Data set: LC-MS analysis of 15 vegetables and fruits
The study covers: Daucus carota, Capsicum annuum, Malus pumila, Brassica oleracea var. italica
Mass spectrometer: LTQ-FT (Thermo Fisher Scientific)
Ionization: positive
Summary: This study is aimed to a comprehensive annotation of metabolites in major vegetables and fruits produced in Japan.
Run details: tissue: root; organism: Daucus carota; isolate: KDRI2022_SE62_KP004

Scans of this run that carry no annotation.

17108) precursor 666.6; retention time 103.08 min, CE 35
283.4	10
310.3	13
311.4	25
355.0	21
361.0	6
369.1	14
381.5	6
389.6	7
390.4	9
422.7	9
433.1	7
486.3	8
522.4	7
583.3	12
594.5	7
596.4	6
601.1	16
604.8	8
605.5	7
619.6	23
622.4	25
623.4	36
625.3	12
632.4	6
633.5	15
637.4	6
650.4	100
651.3	20

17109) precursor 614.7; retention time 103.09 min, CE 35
191.2	10
203.1	15
210.4	10
271.0	16
307.4	100
308.2	18
333.4	24
337.1	16
415.3	35
477.2	10
479.3	11
485.4	12
500.4	10
509.4	9
533.4	10
535.3	10
547.5	16
551.4	18
557.4	19
564.7	36
565.4	23
568.6	11
569.8	10
572.4	14
595.6	9
596.2	46
597.2	44
597.8	19

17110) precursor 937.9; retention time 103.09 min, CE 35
373.3	15
384.2	7
395.6	7
417.2	33
431.1	14
445.9	8
447.2	6
499.2	6
559.2	7
588.9	8
625.5	100
642.7	51
655.5	8
665.7	5
685.4	18
729.7	15
742.2	9
789.7	8
793.0	10
809.9	6
810.9	6
863.7	24
878.9	7
903.3	17
919.2	9
919.9	8
921.6	8
937.9	17

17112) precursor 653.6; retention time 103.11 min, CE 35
186.9	14
191.0	6
201.1	22
205.1	9
215.1	9
218.8	9
229.0	8
233.0	11
243.2	7
265.3	6
285.2	9
333.1	10
337.2	6
341.3	9
345.4	6
355.2	24
369.2	14
373.3	14
383.3	100
389.2	14
401.1	43
564.6	6
585.9	10
589.7	9
593.4	9
621.2	6
634.8	23
635.6	52

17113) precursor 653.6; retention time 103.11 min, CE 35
187.0	13
190.9	11
201.0	33
204.9	11
215.0	15
311.5	8
333.2	16
349.5	7
355.3	51
356.3	9
359.3	9
369.4	7
370.5	12
373.2	12
383.2	100
384.3	52
389.3	12
401.0	29
402.1	11
407.0	10
545.3	8
573.5	9
576.6	10
580.1	11
587.4	10
605.3	24
609.5	7
636.4	69

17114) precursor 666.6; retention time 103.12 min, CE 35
259.1	15
311.1	27
313.4	23
335.3	18
341.1	15
355.3	30
389.9	25
394.3	21
431.1	20
469.3	15
478.5	12
485.4	12
521.3	16
538.8	13
548.5	14
578.5	18
583.3	15
587.3	20
601.3	65
604.8	35
619.3	18
622.4	27
625.5	13
633.3	32
636.8	15
640.5	11
649.8	54
650.6	100

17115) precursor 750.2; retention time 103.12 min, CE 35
339.2	14
363.5	13
367.3	15
380.6	23
391.0	17
401.1	14
443.5	24
473.6	21
517.5	21
533.4	23
575.2	23
591.7	26
620.6	27
633.4	16
647.4	24
649.7	13
665.4	16
675.5	29
678.4	14
679.4	17
689.3	65
695.6	23
705.5	23
713.0	30
715.3	23
731.5	100
732.4	57
733.0	23

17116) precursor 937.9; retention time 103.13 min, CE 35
301.4	4
322.3	4
333.1	2
338.5	4
369.0	4
373.2	3
390.7	4
417.2	27
431.2	14
433.4	3
435.1	15
447.1	3
625.4	100
637.0	5
642.6	15
665.5	4
685.4	12
786.9	8
835.4	2
844.5	2
863.8	8
864.4	4
869.2	6
880.1	4
891.5	3
910.5	5
919.6	7
937.8	8

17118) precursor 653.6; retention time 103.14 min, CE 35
187.1	13
190.8	9
200.9	33
215.1	29
218.8	10
229.1	14
233.1	11
247.1	11
275.1	6
313.3	6
323.0	8
333.2	18
341.2	22
355.2	31
369.4	19
371.3	8
383.2	100
389.3	42
401.2	49
406.8	22
573.6	7
576.5	6
579.3	6
593.5	11
616.9	10
619.1	7
634.8	43
635.6	57

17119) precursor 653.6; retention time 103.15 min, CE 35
187.1	13
201.0	17
214.9	13
219.1	14
229.1	11
230.3	7
247.0	14
285.3	12
313.1	14
333.3	13
341.2	11
347.4	8
355.2	39
356.2	8
359.4	8
371.4	7
383.2	100
384.3	45
389.2	19
390.4	9
401.3	13
402.3	10
407.3	16
576.7	12
587.1	7
605.3	13
623.4	15
636.4	27

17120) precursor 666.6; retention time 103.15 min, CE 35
263.1	10
283.3	16
310.4	5
339.1	8
351.1	5
355.0	11
369.2	5
401.1	6
466.5	6
511.7	9
519.5	6
537.2	7
559.1	6
569.5	9
573.1	6
579.3	19
584.8	5
587.4	14
593.5	7
601.2	21
605.4	11
619.5	23
623.3	13
632.2	11
636.5	6
637.4	5
650.4	100
651.4	21

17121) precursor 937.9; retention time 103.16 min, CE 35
389.4	3
394.4	3
415.4	6
417.1	23
429.4	3
431.2	4
449.2	9
458.1	4
533.8	4
619.5	7
623.3	4
625.3	100
626.0	5
642.3	13
643.0	23
649.1	6
665.9	10
735.3	5
737.3	3
747.3	4
749.7	4
763.4	4
767.8	4
835.3	4
838.4	4
864.0	7
919.5	7
937.7	4

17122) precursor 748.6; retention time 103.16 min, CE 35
244.3	29
275.3	56
366.7	51
377.9	32
395.0	40
479.4	31
520.4	50
543.3	30
589.5	32
601.9	57
615.4	34
631.5	31
647.8	33
649.5	34
653.1	47
657.5	28
664.3	75
667.6	63
674.4	50
688.0	49
688.6	66
699.6	90
703.5	44
712.7	28
716.5	28
717.5	38
729.5	100
730.6	87

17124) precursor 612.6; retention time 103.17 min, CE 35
265.9	15
267.0	25
268.3	14
281.0	18
283.1	24
285.2	13
305.3	51
307.4	13
324.3	17
355.1	41
356.5	36
357.2	39
395.2	13
405.2	16
407.5	21
444.3	19
510.4	16
524.3	15
531.1	30
545.4	44
549.5	18
555.6	13
563.3	59
567.2	15
577.2	42
581.3	23
594.6	100
595.4	49

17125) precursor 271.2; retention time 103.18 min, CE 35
80.8	14
89.9	5
101.9	6
108.9	17
115.9	3
119.1	6
146.8	4
162.9	10
170.9	8
175.0	4
179.1	4
180.9	4
187.0	15
191.0	6
193.4	6
197.2	4
201.3	16
210.1	5
211.1	7
213.1	18
225.2	7
229.0	14
235.0	18
239.1	3
243.3	10
253.1	100
254.0	29
271.4	16

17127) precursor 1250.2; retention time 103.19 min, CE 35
391.2	2
491.2	6
533.2	2
544.7	3
729.5	6
730.3	8
743.3	24
744.3	10
759.7	3
760.9	5
761.6	6
783.3	3
848.8	4
853.9	3
937.2	3
938.6	4
965.8	5
981.5	33
995.7	71
996.7	22
1013.2	18
1014.9	3
1190.8	6
1193.3	3
1233.6	100
1234.6	34

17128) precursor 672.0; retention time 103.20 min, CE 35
293.4	11
335.2	9
349.5	9
364.7	32
380.5	9
395.3	9
405.4	10
407.3	9
409.2	15
410.3	8
421.5	9
427.4	10
453.7	19
476.6	9
481.7	10
524.2	9
532.4	9
541.3	13
568.7	10
612.0	10
613.2	16
614.2	10
620.4	9
626.6	10
628.0	12
635.3	19
653.4	100
654.5	41

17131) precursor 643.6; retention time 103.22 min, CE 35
225.0	2
308.4	10
327.4	3
333.4	3
335.3	100
336.4	18
337.5	7
355.3	2
391.8	2
433.4	3
455.3	4
542.4	2
562.6	3
569.3	3
585.6	9
597.8	6
607.3	4
609.0	4
612.1	7
625.3	10
626.5	3
643.5	2

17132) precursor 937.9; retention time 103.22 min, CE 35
337.2	4
347.4	4
373.2	4
391.1	4
415.2	6
417.2	26
429.2	5
431.2	4
435.3	6
508.9	13
625.4	100
642.5	28
643.2	19
647.0	7
673.0	5
685.7	4
748.9	7
787.9	5
833.4	8
864.0	13
870.9	4
873.4	7
874.1	5
878.0	10
893.7	7
907.4	18
919.8	15
920.4	7

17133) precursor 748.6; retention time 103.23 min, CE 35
307.0	11
389.4	5
394.5	5
446.4	13
460.3	7
479.4	5
508.4	5
521.5	10
540.6	9
543.2	7
544.7	5
564.6	6
583.5	6
587.0	6
616.9	5
629.6	5
648.6	7
663.9	17
664.6	7
684.4	13
686.8	5
688.3	100
699.8	9
701.8	14
711.8	7
717.3	18
729.5	17
730.3	36

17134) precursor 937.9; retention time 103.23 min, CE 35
281.1	24
341.1	18
355.0	24
371.1	18
406.8	11
417.2	75
429.2	34
430.1	15
431.1	47
434.7	14
445.1	11
449.1	19
458.9	11
520.4	13
522.7	20
625.5	85
626.5	100
643.0	41
644.0	19
657.7	11
811.5	11
822.5	25
860.7	12
863.6	13
879.8	14
885.5	12
888.9	15
920.0	49

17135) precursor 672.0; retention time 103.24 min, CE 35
223.0	13
224.2	14
265.0	17
293.0	14
361.2	17
365.4	23
377.3	17
393.1	16
403.2	15
435.0	12
479.0	13
483.3	17
510.4	13
512.3	15
513.5	14
524.3	18
541.5	12
567.2	25
583.1	16
610.9	14
613.6	29
622.2	17
625.2	19
626.5	18
627.8	34
653.2	100
654.0	26
654.9	30

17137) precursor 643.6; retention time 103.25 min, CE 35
237.1	2
253.2	2
294.9	2
307.0	2
308.4	4
309.4	4
334.3	3
335.4	100
336.4	33
337.4	9
371.0	3
371.9	3
381.3	3
392.4	2
415.1	3
439.6	4
459.5	2
467.2	2
483.3	3
569.4	7
583.3	9
585.4	11
597.1	6
597.8	3
599.6	6
607.5	6
625.4	17
626.5	5

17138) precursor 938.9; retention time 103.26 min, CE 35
325.1	52
340.9	20
354.9	60
371.0	100
373.1	40
417.2	70
418.3	34
429.3	83
430.8	47
431.9	29
435.3	47
436.3	24
448.9	22
459.6	32
603.5	20
624.6	26
625.6	85
626.5	61
644.0	35
685.6	29
686.4	25
723.4	27
737.6	28
863.1	22
864.6	18
878.6	26
904.5	22
921.2	93

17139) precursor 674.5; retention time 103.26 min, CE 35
227.3	13
246.1	25
309.3	13
312.3	13
340.7	12
351.5	25
362.3	12
392.7	20
397.3	19
420.3	17
443.5	15
464.2	17
488.4	19
516.8	15
550.1	14
574.6	69
575.6	18
580.4	18
583.9	36
590.3	15
616.5	36
625.4	40
628.6	14
629.2	13
638.8	32
655.6	72
656.3	100
657.3	60

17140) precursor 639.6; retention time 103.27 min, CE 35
249.1	8
309.1	8
327.2	30
331.5	10
369.3	18
371.3	15
387.0	21
389.2	79
407.1	22
409.2	11
451.2	9
495.3	9
498.2	9
507.1	11
535.5	18
547.4	19
551.5	19
555.3	12
565.2	18
576.6	23
579.5	9
581.3	76
607.5	10
608.4	8
619.7	8
620.9	47
621.5	100
622.2	16

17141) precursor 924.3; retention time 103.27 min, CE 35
334.3	37
366.5	66
403.2	54
407.3	36
457.5	31
463.2	52
473.3	28
476.9	44
492.5	31
584.8	44
609.9	28
619.0	34
630.4	27
640.7	88
707.5	81
715.6	33
734.4	54
761.9	39
819.2	34
839.8	60
851.3	100
861.7	38
863.5	44
867.9	60
878.6	38
892.6	28
906.4	54
907.5	94

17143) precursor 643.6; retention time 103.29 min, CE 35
301.1	3
308.3	6
309.3	2
311.3	2
327.3	4
335.4	100
336.3	25
383.4	2
387.2	2
445.4	3
447.4	2
495.5	2
529.5	2
555.7	2
585.6	6
593.2	2
594.3	3
597.6	2
599.5	5
607.4	5
608.4	4
625.2	7
625.9	8
643.8	4

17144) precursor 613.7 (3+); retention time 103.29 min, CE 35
253.0	20
275.3	15
283.3	20
305.4	20
307.3	54
356.1	23
357.2	27
358.2	24
365.2	17
379.2	35
381.1	20
383.4	16
401.3	28
411.3	14
467.7	17
481.2	17
485.2	19
497.6	16
504.4	24
509.5	40
550.4	20
553.2	19
563.8	48
564.6	18
567.4	40
582.4	22
595.5	100
596.5	18

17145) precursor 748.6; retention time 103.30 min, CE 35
261.1	15
306.8	14
345.2	16
371.1	17
408.3	10
431.2	23
432.4	11
461.2	14
501.3	11
531.4	21
544.1	13
574.9	13
576.3	11
602.5	11
623.8	22
644.8	12
660.5	19
664.5	44
681.8	15
685.2	18
688.3	85
690.6	11
699.7	10
711.9	26
717.6	16
729.3	24
730.3	100
748.5	24

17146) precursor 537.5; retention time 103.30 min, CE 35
281.3	100
282.4	34
299.2	21
519.4	10

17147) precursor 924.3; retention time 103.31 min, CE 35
341.2	41
461.5	26
494.6	57
521.3	29
573.7	32
615.6	48
631.3	38
668.4	46
679.5	35
706.7	43
710.8	38
715.6	28
716.8	28
749.4	27
761.7	28
770.0	28
774.4	26
801.5	25
810.6	56
835.4	32
840.5	33
860.6	68
863.9	61
865.9	100
879.4	40
905.5	44
907.6	57
923.9	41

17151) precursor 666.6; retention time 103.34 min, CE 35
254.9	19
297.7	24
309.3	39
314.3	24
358.1	22
368.4	17
399.4	18
428.5	16
501.6	16
519.3	28
525.6	26
565.5	20
585.1	25
599.4	42
603.1	25
603.7	20
609.6	32
610.2	27
617.2	81
623.5	19
630.8	43
631.5	19
634.7	70
635.6	58
648.0	92
648.9	100
649.7	30
650.5	22

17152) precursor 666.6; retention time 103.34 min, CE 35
225.3	10
228.6	11
237.4	13
319.3	13
347.1	9
367.1	21
395.4	18
409.8	29
445.1	11
449.2	23
453.6	13
459.7	15
484.0	10
489.4	12
495.0	12
521.3	12
537.5	10
564.7	14
590.1	11
593.1	36
604.0	20
609.5	13
618.3	23
631.3	24
631.9	10
635.4	19
649.2	100
650.5	25

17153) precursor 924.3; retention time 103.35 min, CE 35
309.2	60
317.2	31
426.2	24
429.0	21
437.2	27
485.3	28
554.8	49
561.4	24
623.4	22
639.6	42
641.4	22
648.0	32
653.6	35
707.6	26
714.1	20
717.4	25
812.5	22
818.7	27
823.4	36
851.8	21
857.6	23
861.2	31
865.8	22
876.0	20
878.9	21
879.6	48
906.8	100
907.9	53

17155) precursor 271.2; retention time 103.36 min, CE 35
113.1	6
122.7	16
132.9	8
138.1	5
139.1	5
139.9	8
141.0	4
159.0	18
165.1	6
171.1	7
189.0	14
197.0	9
200.3	5
207.1	6
211.0	6
212.1	15
213.1	13
215.1	10
223.0	8
225.8	8
229.2	18
230.0	13
235.4	8
243.0	9
253.2	100
254.0	13
256.2	6
271.0	21

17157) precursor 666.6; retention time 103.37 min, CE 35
221.2	11
265.1	12
269.5	12
283.3	24
326.8	11
377.4	19
380.3	19
384.3	14
505.3	20
544.7	12
559.7	12
562.5	11
585.5	28
589.0	17
603.3	10
606.3	21
608.4	17
610.3	17
617.1	32
617.8	18
620.3	19
622.5	22
630.4	17
632.6	12
634.4	15
635.3	18
648.3	100
649.3	22

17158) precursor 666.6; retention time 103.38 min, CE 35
237.0	24
311.5	24
353.6	28
382.5	21
385.3	24
403.3	43
407.1	27
447.2	41
469.2	24
477.2	59
479.4	23
483.7	20
535.6	20
579.0	28
583.3	26
593.4	43
600.0	58
607.4	56
611.3	37
621.2	49
626.7	21
631.2	22
632.7	20
635.9	55
636.7	24
649.2	100
650.0	25
650.7	32

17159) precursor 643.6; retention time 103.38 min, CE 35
193.1	5
203.2	6
206.9	5
252.2	6
282.8	6
309.5	5
333.6	10
335.4	46
336.3	100
337.6	18
378.4	6
391.5	6
415.1	7
481.3	7
549.0	6
556.3	7
563.5	13
570.3	6
572.6	7
577.4	12
579.4	6
580.9	7
595.3	26
599.4	5
608.7	8
613.7	7
626.6	41
627.4	24

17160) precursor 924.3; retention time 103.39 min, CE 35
397.0	38
398.2	50
411.3	38
437.5	41
481.1	34
543.2	32
563.4	52
577.3	51
579.4	44
629.5	41
641.4	41
686.5	52
713.8	46
718.9	70
732.5	33
733.7	39
750.6	37
775.4	43
817.9	31
831.9	45
846.7	52
856.7	100
878.4	42
887.9	47
891.5	49
902.7	49
905.5	32
906.4	42

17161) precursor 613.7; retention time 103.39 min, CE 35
305.5	26
307.2	100
325.2	20
353.0	46
377.1	22
385.2	21
396.4	18
426.3	24
443.2	29
445.3	23
461.6	23
473.4	22
495.2	36
507.3	17
509.3	54
511.2	21
539.3	17
550.0	38
553.4	82
555.7	51
564.5	18
565.9	26
567.2	25
568.2	69
577.8	42
581.3	21
582.3	41
595.5	92

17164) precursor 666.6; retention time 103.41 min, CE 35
301.1	40
311.2	34
337.4	22
389.3	39
401.1	25
415.2	40
417.5	20
419.3	24
421.5	29
447.5	32
461.4	22
483.5	59
485.2	18
497.3	34
569.7	33
579.4	35
593.1	24
600.5	25
603.4	20
604.6	30
609.4	32
617.4	22
618.5	21
631.6	40
636.8	40
648.8	44
649.8	100
650.8	30

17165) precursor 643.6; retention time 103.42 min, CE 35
229.0	9
281.0	8
295.1	8
310.3	14
317.7	9
321.5	9
327.2	18
333.6	9
335.4	98
336.4	100
337.4	28
349.5	10
366.4	8
433.7	10
459.0	8
471.0	12
477.4	12
544.1	13
559.4	15
567.1	10
571.5	9
576.9	21
585.8	15
595.4	23
598.6	11
625.7	11
626.5	59
627.5	22

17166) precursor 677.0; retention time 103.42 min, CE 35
219.3	27
277.3	20
283.7	29
401.6	38
417.4	29
421.5	37
427.2	21
432.9	43
473.7	23
573.1	28
578.3	25
587.4	24
588.6	35
589.4	32
591.3	24
600.5	27
605.1	47
609.2	29
616.5	100
618.3	35
622.9	26
627.2	48
630.3	33
631.3	48
632.4	24
641.3	65
658.5	90
659.5	72

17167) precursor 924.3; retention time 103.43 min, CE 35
309.1	40
373.3	31
402.5	49
414.7	58
495.3	32
512.9	35
523.2	38
528.7	30
546.4	28
571.3	54
573.5	32
593.8	39
641.6	59
667.6	28
680.2	32
716.4	41
724.3	54
727.7	56
729.4	56
757.0	33
795.6	65
863.5	88
865.7	32
877.3	40
888.1	51
891.5	100
892.4	51
905.7	59

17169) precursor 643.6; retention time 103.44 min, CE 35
211.2	5
308.3	7
309.5	7
311.3	5
312.7	5
327.2	6
335.4	90
336.4	100
337.4	13
338.4	8
347.6	5
397.2	9
399.4	7
489.5	4
500.1	8
508.6	6
529.2	8
559.6	4
570.5	14
577.6	6
584.6	6
585.6	10
586.7	7
595.0	7
599.6	7
608.5	9
626.5	35
627.3	20

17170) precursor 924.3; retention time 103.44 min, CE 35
287.1	36
291.3	34
319.2	32
418.6	27
433.3	41
489.5	27
569.7	39
580.0	31
602.7	33
635.4	27
636.7	42
647.3	100
649.5	47
705.6	34
720.6	33
723.8	46
726.8	39
735.3	69
751.2	27
763.7	33
834.7	31
837.3	36
849.9	31
867.7	27
889.7	43
900.0	63
907.8	98
909.0	84

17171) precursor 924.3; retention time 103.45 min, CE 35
321.1	31
417.4	25
425.5	37
440.3	24
473.6	44
485.6	29
487.2	60
560.7	31
601.7	26
608.9	27
623.2	32
645.4	36
655.9	61
673.8	40
765.2	31
790.8	34
794.3	33
807.4	37
824.2	32
836.9	30
839.8	33
857.8	39
861.5	28
867.8	54
889.8	47
893.3	23
906.7	100
924.6	62

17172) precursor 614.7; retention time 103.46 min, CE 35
251.1	9
307.4	48
309.5	13
311.5	10
323.1	12
341.1	14
393.3	16
409.2	10
415.1	11
417.1	15
439.4	12
455.4	11
479.1	10
483.2	14
517.4	15
531.3	20
533.5	11
547.1	15
551.2	26
557.4	26
565.2	64
569.5	16
577.9	12
579.5	18
583.1	12
596.6	100
597.4	84
598.0	18

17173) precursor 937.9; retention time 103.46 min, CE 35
293.3	17
373.1	17
417.2	48
431.1	83
434.6	22
447.3	38
464.0	26
483.3	19
553.5	25
558.6	27
601.6	29
608.1	38
633.6	23
637.3	28
662.0	38
669.4	18
680.0	17
691.2	20
749.4	37
833.3	17
861.7	21
863.5	92
876.7	25
877.5	17
891.2	57
919.5	93
920.6	100
937.9	47

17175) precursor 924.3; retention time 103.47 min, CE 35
295.3	39
375.3	33
385.1	23
387.3	31
395.6	32
412.4	22
415.3	28
421.0	24
424.5	30
587.1	22
591.6	25
607.2	31
617.7	34
679.5	26
684.8	23
685.6	35
689.3	44
758.5	25
776.5	24
779.9	32
789.4	45
837.9	77
865.5	100
868.5	70
879.7	32
890.6	25
893.8	74
907.7	28
